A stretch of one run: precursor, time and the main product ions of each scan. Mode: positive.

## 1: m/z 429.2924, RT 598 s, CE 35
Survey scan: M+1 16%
429.2919|100.0
70.0648|21.7
284.2065|19.0
187.9567|17.2
342.1849|16.8
84.9113|16.6
242.7593|14.2

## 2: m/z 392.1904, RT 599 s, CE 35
392.1900|100.0
222.1201|6.2
167.2118|3.8
221.1259|3.2

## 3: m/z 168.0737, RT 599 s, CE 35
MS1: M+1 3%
168.0737|100.0
84.9594|56.7
83.9910|25.0
63.0058|23.9
70.9938|23.7
89.0597|23.3
152.1928|23.0

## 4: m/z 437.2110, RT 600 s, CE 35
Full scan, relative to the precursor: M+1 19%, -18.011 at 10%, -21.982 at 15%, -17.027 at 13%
437.2106|100.0
164.9198|6.9
364.1573|6.6
337.7994|4.8
76.0575|4.6
266.1900|4.4
87.8959|4.0
65.8844|3.7

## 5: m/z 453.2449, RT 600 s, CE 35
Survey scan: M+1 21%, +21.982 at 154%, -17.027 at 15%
453.2450|100.0
70.0647|30.4
268.1286|21.2
186.1230|20.2
339.1660|18.9
356.1913|16.9
155.0811|16.4
434.0742|10.6
171.0761|10.3
134.0183|10.0
78.0845|10.0
278.9174|9.6
220.9072|9.2
199.8286|8.8

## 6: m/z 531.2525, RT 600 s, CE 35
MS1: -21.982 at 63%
531.2518|100.0
432.1840|13.5
331.0559|2.9
204.0116|2.7
307.7421|2.5

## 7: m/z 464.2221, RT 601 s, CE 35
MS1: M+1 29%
464.2235|100.0
195.1213|9.1
264.2461|7.8
421.9564|7.2
164.9014|6.8
335.7034|6.6

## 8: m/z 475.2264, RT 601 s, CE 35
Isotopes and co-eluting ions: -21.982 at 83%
475.2260|100.0
406.1715|4.1
291.1059|3.7
229.9798|3.0
312.8656|3.0
68.0185|2.9
140.1722|2.8
354.0097|2.8

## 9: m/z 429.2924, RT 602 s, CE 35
429.2920|100.0
222.8500|25.4
409.2452|23.1
129.0134|22.9
228.9233|21.5
149.9491|20.2

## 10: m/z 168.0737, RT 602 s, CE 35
84.9593|100.0
74.4696|49.9
93.7046|47.9
143.5711|46.4
70.1716|44.8
66.0853|41.1

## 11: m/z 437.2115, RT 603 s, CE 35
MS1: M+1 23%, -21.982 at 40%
437.2099|100.0
393.1850|18.9
131.1232|9.8
301.7512|9.3
270.1231|9.3
70.0513|9.0
113.9428|8.9
87.9932|8.0

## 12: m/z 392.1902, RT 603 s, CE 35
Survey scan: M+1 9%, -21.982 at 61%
392.1900|100.0
142.0272|7.6
67.0490|6.8
264.8013|6.1
95.8679|6.1
128.9781|5.6
158.1527|5.2

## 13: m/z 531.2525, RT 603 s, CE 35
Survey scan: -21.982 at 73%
531.2523|100.0
432.1830|7.1
361.1826|4.4
412.3824|4.0
462.7288|3.6
163.1477|3.3

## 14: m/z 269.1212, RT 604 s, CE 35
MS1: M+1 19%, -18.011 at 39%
269.1212|100.0
140.1755|18.5
160.8768|17.7
152.1067|17.5
110.0708|16.7
180.0940|15.8
173.9018|14.8

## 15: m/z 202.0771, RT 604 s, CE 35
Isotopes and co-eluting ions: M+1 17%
202.0768|100.0
193.1429|3.3
110.0809|3.3
85.0757|3.2
56.9676|3.2
96.9503|3.2
94.0356|2.8
55.9033|2.7

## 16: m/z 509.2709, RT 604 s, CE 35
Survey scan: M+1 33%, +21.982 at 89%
509.2693|100.0
339.2015|65.2
242.1487|40.9
70.0648|33.3
89.0591|24.1
274.8474|23.5
395.6551|22.5
268.2083|19.3
103.9264|18.0
77.8775|17.2

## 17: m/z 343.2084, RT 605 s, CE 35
343.2082|100.0
70.0648|60.8
74.8864|50.7
304.9790|45.2
324.2776|42.6
272.1270|41.3
226.7640|39.0
186.8017|38.9
195.9359|38.8
62.0344|37.9
105.0162|37.5

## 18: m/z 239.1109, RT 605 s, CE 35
89.0592|100.0
239.1106|70.5
71.9456|18.6
89.0619|17.3

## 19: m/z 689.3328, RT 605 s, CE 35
689.3322|100.0
89.0592|17.5
464.2201|7.1
306.3770|6.2
230.8633|6.0
216.8909|5.9
152.8062|5.6
85.8780|5.6
676.4158|5.5
87.0435|5.5
433.3810|5.4
493.0618|5.3
217.9510|5.0
133.0851|4.9

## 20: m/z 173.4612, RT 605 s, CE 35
51.9962|100.0
56.0721|98.6
154.1024|89.1
126.8932|82.9
163.8095|82.0
66.9808|76.8

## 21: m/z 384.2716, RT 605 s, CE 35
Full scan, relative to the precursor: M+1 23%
384.2716|100.0
211.1542|16.7
70.0648|11.8
169.1330|11.2
100.0331|10.6
197.7842|9.7
129.1019|9.5
157.8523|9.1
119.9652|9.0
279.8531|9.0
274.7023|8.4

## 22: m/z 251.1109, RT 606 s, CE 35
59.0488|100.0
98.9837|70.8
251.1113|42.1
159.9432|19.8
116.8639|19.4
183.8555|18.9
161.0281|16.8
54.0713|16.3

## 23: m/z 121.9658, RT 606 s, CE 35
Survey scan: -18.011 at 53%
94.0647|100.0
93.0569|89.9
76.0521|83.9
57.0471|73.6
87.0548|68.6

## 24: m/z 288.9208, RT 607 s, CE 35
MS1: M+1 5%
90.9761|100.0
220.9339|33.2
171.1370|28.7
57.0696|17.2

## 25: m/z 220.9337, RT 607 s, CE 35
90.9762|100.0
173.4628|82.4
53.7469|19.5
75.0937|18.3
80.6571|18.2
167.0624|18.2
59.4981|17.7
117.5243|16.6
114.4238|16.5
66.1074|16.3
53.1829|15.5
64.1264|15.2

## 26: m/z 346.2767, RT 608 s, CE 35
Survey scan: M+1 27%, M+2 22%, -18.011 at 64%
93.0361|100.0
304.2292|68.6
75.0256|60.2
117.0724|41.1
242.9531|24.9
276.8137|23.3
97.0399|22.5
61.9860|21.5

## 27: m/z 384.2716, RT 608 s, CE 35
384.2716|100.0
211.1545|31.0
70.0648|29.4
129.1017|23.8
85.1120|16.5
367.4432|13.0
117.0907|12.2
362.3938|11.7

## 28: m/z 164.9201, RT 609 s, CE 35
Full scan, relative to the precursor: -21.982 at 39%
164.9203|100.0
59.9120|88.4
97.0958|84.6
144.8284|76.6
60.0640|73.8

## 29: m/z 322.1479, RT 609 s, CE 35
322.1475|100.0
158.8395|23.7
271.8172|22.9
228.1154|22.1
76.9481|20.8

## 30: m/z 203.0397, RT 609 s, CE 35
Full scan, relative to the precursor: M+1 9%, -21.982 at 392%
203.0395|100.0
120.0023|32.6
62.9814|24.1
82.0210|12.8
105.0227|12.6
113.0739|11.0
90.0041|10.7

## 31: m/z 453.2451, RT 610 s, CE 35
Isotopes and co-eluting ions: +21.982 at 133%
453.2422|100.0
70.0648|91.6
401.8485|70.8
115.1222|68.5
241.2231|64.7
231.2840|64.3
358.8940|57.9

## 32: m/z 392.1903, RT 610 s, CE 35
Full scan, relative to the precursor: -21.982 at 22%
392.1902|100.0
64.0056|4.7
123.1091|4.6
136.9064|4.3

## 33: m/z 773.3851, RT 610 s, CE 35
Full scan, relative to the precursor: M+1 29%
474.2007|100.0
773.3849|52.6
417.1802|40.1
320.1271|25.1
745.7904|16.5
447.4308|12.4
376.8335|11.3
289.2864|10.9
133.0104|10.6
210.0117|10.1
116.0892|7.6
108.1186|7.5

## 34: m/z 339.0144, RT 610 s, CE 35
203.0396|100.0
310.9349|6.5
146.1333|6.3
62.9815|5.7
142.0593|5.6
73.9103|5.6
133.1498|5.4

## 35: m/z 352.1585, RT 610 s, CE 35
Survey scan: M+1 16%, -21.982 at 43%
352.1585|100.0
265.1258|16.8
297.3215|10.3
117.1192|8.3
340.3612|8.1
73.9767|8.0
86.9763|7.8

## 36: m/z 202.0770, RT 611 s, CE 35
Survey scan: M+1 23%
202.0770|100.0
86.0596|11.2
131.0809|10.9
190.9570|4.3
102.0910|4.1
58.9990|4.1
178.0933|3.8
153.9260|3.8
74.0307|3.7
155.8799|3.5
104.0065|3.5
130.9001|3.3

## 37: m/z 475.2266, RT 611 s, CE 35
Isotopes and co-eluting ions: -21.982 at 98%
475.2264|100.0
203.0395|27.4
250.1147|6.7
378.1747|6.5
307.1375|6.0
77.0793|5.7
457.2162|5.5
199.0076|5.2
200.9664|5.1
77.0541|5.1
230.9578|4.9
270.1360|4.7

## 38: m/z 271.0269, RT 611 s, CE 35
203.0395|100.0
215.2429|12.7
65.0668|11.2
120.0025|10.9
202.1071|10.7
238.8840|10.3
140.0979|10.2
132.1078|9.1

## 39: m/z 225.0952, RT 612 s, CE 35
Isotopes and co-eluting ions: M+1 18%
173.4649|100.0
225.0954|85.3
173.4573|64.0
59.4671|53.1
95.9969|50.8
65.8359|46.1
74.3809|45.3
93.1369|43.8

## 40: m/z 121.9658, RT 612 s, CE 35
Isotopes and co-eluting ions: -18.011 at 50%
65.1104|100.0
79.2141|91.8
102.4092|90.0
95.6644|88.8
51.2362|78.0

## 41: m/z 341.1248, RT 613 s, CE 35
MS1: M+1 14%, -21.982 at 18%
277.1261|100.0
341.1242|61.3
250.1019|27.1
217.9315|13.4
78.0155|11.7
212.2269|11.1
160.9440|11.1
213.7838|10.5
87.9272|10.0
122.0516|9.7
180.0693|9.5

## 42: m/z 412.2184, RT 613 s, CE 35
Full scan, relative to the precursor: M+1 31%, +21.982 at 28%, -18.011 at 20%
242.1489|100.0
70.0648|77.4
171.0756|39.5
145.0966|37.6
87.0435|37.0
312.3612|30.1
122.1562|26.7
247.0681|26.7
306.7212|26.3
122.0422|26.1
64.9768|25.4

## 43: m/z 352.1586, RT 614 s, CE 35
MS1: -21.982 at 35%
352.1582|100.0
265.1271|15.8
322.1477|14.4
253.0207|13.4
85.9483|12.6
91.0277|12.2
239.9530|11.8
193.1124|10.3

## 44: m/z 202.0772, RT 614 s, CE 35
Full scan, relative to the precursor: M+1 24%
202.0769|100.0
74.0420|3.6
67.8803|3.6
144.9612|3.6
54.0704|3.5
86.0595|3.4

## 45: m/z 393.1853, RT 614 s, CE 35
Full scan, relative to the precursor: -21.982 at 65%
393.1849|100.0
173.4575|75.3
173.4666|36.5
254.6999|11.8
154.3628|10.7
298.0559|10.1
124.2639|9.9
143.7314|9.7
106.1981|9.6
163.5533|9.4
71.4725|9.3
68.2801|9.1

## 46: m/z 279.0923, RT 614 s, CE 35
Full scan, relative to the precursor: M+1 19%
173.4610|100.0
82.9445|40.1
251.1103|38.2
133.7126|35.3
166.5846|31.6
96.7101|31.1
79.5884|28.2
72.8632|27.8
100.7035|27.4
104.1850|26.0
215.4916|25.8
150.9189|25.7
74.8255|25.0

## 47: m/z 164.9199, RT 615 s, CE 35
72.0803|100.0
117.0823|77.4
130.9176|75.6
116.8821|69.3

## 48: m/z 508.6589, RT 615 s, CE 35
89.0593|100.0
133.0853|87.3
133.8396|46.2
245.8389|45.8
216.1026|44.3
75.0817|43.8
90.9014|39.3
185.0932|38.2

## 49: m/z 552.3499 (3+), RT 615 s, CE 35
147.3598|100.0
147.3683|58.3
173.4630|57.7
147.3513|51.0
147.3424|49.8
1657.2848|45.0
173.4558|43.7
847.0106|42.6
676.7946|40.6
1379.7640|40.5
147.3763|38.4
815.2607|37.8
283.7870|37.6
147.3857|36.5

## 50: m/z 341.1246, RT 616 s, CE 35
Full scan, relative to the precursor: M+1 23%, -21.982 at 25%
277.1261|100.0
341.1247|49.7
250.1023|21.6
276.1201|11.0
107.9376|9.5
240.9016|9.1
275.6953|8.9

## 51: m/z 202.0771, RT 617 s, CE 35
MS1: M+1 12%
202.0769|100.0
103.8597|3.6
110.0066|3.4
96.0647|3.1

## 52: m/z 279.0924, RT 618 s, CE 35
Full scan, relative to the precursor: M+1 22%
194.0896|100.0
123.1167|96.0
177.1297|94.5
179.9965|92.2
144.1792|83.6
115.9738|75.0

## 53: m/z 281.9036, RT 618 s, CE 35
90.9761|100.0
93.9464|68.2
216.9882|66.7
217.1248|62.2
170.9885|60.7
113.1152|56.5

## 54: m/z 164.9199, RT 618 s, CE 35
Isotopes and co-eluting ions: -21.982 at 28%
60.0541|100.0
69.0261|79.0
91.8600|78.1
83.9825|75.7
121.0389|74.1

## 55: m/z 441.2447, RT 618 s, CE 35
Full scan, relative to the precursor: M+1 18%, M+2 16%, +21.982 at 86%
441.2444|100.0
70.0647|55.7
129.1017|52.7
80.0718|19.9
171.9212|19.8
365.9345|18.7
315.9594|17.6
105.1207|17.6

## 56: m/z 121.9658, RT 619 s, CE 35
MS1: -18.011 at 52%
93.0568|100.0
80.0491|78.8
56.0818|77.5
97.9683|66.0
84.0185|63.7

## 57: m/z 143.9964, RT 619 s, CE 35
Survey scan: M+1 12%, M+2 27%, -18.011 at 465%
82.2864|100.0
60.2543|90.2
67.8224|86.5
57.6203|85.5
50.8273|83.3
63.1684|83.3
58.2074|82.9
55.4614|78.2
63.9806|74.9

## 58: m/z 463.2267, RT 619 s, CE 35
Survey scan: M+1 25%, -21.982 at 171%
463.2267|100.0
359.9273|7.1
109.8911|6.4
78.8810|6.0
85.0919|6.0
131.0262|5.9
206.8249|5.8

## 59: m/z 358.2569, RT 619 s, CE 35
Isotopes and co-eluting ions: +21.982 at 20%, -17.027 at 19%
358.2551|100.0
70.0649|30.2
235.0945|19.9
260.0024|19.3
164.0291|19.2
61.9598|18.4
170.8530|18.1
187.1292|17.8
202.2418|17.4

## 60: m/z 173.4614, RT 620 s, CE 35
75.9365|100.0
71.0677|97.0
126.8311|93.8
121.9988|87.4

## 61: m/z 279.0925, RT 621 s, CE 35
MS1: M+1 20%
173.4619|100.0
194.0895|78.5
86.8050|32.9
57.8158|32.6
147.7618|29.6
72.0325|29.3
79.7811|29.1
196.3964|28.3
86.6647|28.2
145.1798|27.8
96.7322|26.2

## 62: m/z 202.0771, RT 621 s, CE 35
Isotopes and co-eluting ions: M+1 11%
202.0768|100.0
72.0804|7.6
83.9039|3.7
145.1721|3.5
74.9628|3.3
56.0816|3.3
156.9617|3.1
153.9774|3.1
53.9847|2.9

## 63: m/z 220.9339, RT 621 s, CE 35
90.9762|100.0
173.4631|52.0
96.2140|24.6
80.4876|23.3
103.8706|20.2
170.7043|19.5
106.1529|19.2
64.2001|18.4

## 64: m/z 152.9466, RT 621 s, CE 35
147.3574|100.0
147.3482|82.3
147.3663|77.5
147.3750|63.8
53.3322|49.0
147.3392|45.4
141.0083|45.2
125.8648|45.0
85.7470|44.7
142.5018|43.0
56.1134|43.0
78.6561|42.2
113.4491|41.6
137.3672|40.6

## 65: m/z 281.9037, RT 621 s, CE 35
90.9761|100.0
273.0166|59.1
129.9316|58.9
80.0345|55.6
118.1417|54.7

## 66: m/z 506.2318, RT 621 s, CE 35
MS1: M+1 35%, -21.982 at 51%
506.2318|100.0
89.0592|7.6
476.2237|6.2
83.0398|5.3
479.1229|5.3
129.0804|5.2
120.0264|4.7
223.7853|4.4

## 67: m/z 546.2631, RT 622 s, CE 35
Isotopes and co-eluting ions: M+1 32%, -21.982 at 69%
546.2627|100.0
447.1946|14.1
361.1843|4.9
339.4013|4.2
208.9082|3.7
76.9273|3.4
96.0802|3.4

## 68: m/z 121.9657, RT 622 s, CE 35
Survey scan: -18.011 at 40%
85.2319|100.0
75.3158|93.4
105.0695|90.6
70.7282|89.7
58.8640|83.4

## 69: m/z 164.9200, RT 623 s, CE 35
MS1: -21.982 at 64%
99.5480|100.0
92.9369|97.1
84.9044|89.0
53.3984|88.1
140.9465|86.6
139.5397|85.8
55.2860|81.1
139.2640|78.8

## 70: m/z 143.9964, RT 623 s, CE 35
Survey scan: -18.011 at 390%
102.9374|100.0
98.0959|91.7
58.0649|89.8
130.9741|88.1
75.0382|84.4
81.9901|84.1
69.9047|83.7
51.9914|74.7

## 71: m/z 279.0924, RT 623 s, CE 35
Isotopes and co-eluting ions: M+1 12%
173.4639|100.0
173.4546|42.1
194.0893|27.5
87.1731|23.8
70.1818|23.7
73.4751|22.1
110.7051|22.0
58.1446|21.0
116.3876|20.6
68.4138|20.6
113.8165|20.5
67.2959|20.1
149.8527|20.0
239.8720|19.2

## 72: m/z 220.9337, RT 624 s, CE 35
90.9761|100.0
209.1309|34.0
196.2221|24.9
88.9092|24.5
98.1277|22.4
91.0128|22.1
109.8666|20.9

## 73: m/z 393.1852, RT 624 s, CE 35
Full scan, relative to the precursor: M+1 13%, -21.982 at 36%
393.1847|100.0
348.1629|10.2
93.9326|7.3
100.0707|7.0
70.0911|7.0
122.9361|6.5
215.8111|6.5
91.8698|6.4

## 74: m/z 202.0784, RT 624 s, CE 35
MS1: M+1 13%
202.0769|100.0
102.0908|5.5
144.8442|3.8
136.0892|3.6
121.0596|3.4
180.8940|3.4
96.0029|3.4

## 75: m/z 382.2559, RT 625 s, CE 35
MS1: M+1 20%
382.2558|100.0
70.0648|14.6
129.1014|12.1
224.9100|11.5
141.0494|11.0
115.9866|10.9
121.9771|10.3
245.2975|10.2
112.0232|9.0

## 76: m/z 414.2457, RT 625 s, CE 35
414.2455|100.0
271.1530|46.9
70.0647|41.4
273.2637|18.5
90.9764|16.9
172.8920|16.8
190.8177|16.1

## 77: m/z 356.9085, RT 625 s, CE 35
90.9761|100.0
220.9335|68.3
334.6689|41.9
100.1011|37.2
190.1082|35.4
202.8099|35.2
354.1126|34.5
148.1665|34.3
232.2816|32.4
89.0117|31.0
187.9085|30.2
180.7873|29.6
70.8851|28.1

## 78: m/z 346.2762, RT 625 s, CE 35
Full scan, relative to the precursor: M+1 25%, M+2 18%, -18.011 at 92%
93.0362|100.0
304.2292|64.2
75.0256|44.6
60.9649|29.6
197.0093|29.3
72.0284|27.1
139.0623|26.3
245.0704|25.9

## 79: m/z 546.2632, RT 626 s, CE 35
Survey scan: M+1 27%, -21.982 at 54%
546.2631|100.0
447.1958|19.4
240.9971|7.2
106.9642|7.1
90.9614|7.1
133.0833|6.8
172.2215|6.8
84.0726|6.4
110.9409|6.4

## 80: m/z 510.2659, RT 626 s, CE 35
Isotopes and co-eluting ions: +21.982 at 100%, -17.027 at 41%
510.2666|100.0
70.0648|77.0
433.9427|56.9

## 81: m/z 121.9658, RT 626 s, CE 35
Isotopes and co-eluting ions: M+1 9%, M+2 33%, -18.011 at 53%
94.0646|100.0
93.0569|79.2
51.3540|57.1
70.6808|54.1
64.4360|52.1

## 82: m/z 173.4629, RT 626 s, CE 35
73.2920|100.0
129.0263|98.7
166.2957|89.5
163.0422|88.1
103.7532|84.3
69.2099|82.0
84.8854|81.5
112.6753|80.8

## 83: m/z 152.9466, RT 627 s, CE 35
126.0544|100.0
108.0438|88.4
98.9939|76.8
117.9653|72.9
93.1027|70.3
101.8971|66.9

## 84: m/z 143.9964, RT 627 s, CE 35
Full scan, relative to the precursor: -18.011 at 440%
84.0802|100.0
50.5801|93.4
108.7804|88.1
116.9712|84.0
69.2158|80.6
138.8090|77.5
51.9200|70.0

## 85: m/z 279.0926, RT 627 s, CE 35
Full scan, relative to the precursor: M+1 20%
173.4584|100.0
206.3102|62.9
273.6875|59.4
56.1548|59.0
95.3241|57.5
251.3140|57.2
86.6529|56.7
82.5017|54.5
74.5742|53.4
58.6486|51.5
81.2366|51.0
60.6865|50.3
84.6558|50.1
83.5602|49.7

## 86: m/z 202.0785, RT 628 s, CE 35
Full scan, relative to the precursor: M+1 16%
202.0770|100.0
72.9135|3.7
57.0064|3.5
90.9442|3.4
172.1924|3.4
139.9157|3.1
67.9689|3.0

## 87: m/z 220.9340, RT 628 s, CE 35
90.9762|100.0
106.1061|21.1
152.8630|17.7
187.1896|17.2
203.9787|15.8
63.0451|15.4

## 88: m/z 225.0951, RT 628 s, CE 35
225.0950|100.0
173.4607|40.5
147.3607|39.3
147.3527|27.9
147.3435|24.2
215.6846|23.4
53.2312|21.4
147.3799|20.7
189.3061|20.6
223.2482|19.5
70.3230|18.7
132.3422|18.5
133.4786|18.4
126.7016|18.3

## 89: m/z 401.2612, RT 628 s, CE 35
89.0593|100.0
195.9121|47.1
389.6788|43.1
70.0647|42.9
146.0062|41.0
122.0193|39.6
89.0145|39.6
285.0865|39.4
364.4321|39.4
109.9514|38.2
159.8002|37.8
87.0539|37.4
94.8987|36.9
192.9609|35.5

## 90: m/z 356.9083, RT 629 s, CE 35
90.9762|100.0
220.9336|67.8
172.1072|40.5
88.9857|34.0
65.0554|30.2
288.9212|30.1
177.8434|29.4
224.1375|27.8

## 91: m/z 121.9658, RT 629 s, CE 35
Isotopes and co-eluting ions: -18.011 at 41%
93.0570|100.0
94.0646|77.3
105.0693|49.0
93.0605|47.3
109.0508|40.5

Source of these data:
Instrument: Obitrap ID-X Tribrid
Study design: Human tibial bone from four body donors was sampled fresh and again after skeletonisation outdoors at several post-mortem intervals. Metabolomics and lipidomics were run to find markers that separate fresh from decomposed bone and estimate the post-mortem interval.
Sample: run type: pooled QC; method: HILIC, positive ESI, metabolomics; material: Bone
Study: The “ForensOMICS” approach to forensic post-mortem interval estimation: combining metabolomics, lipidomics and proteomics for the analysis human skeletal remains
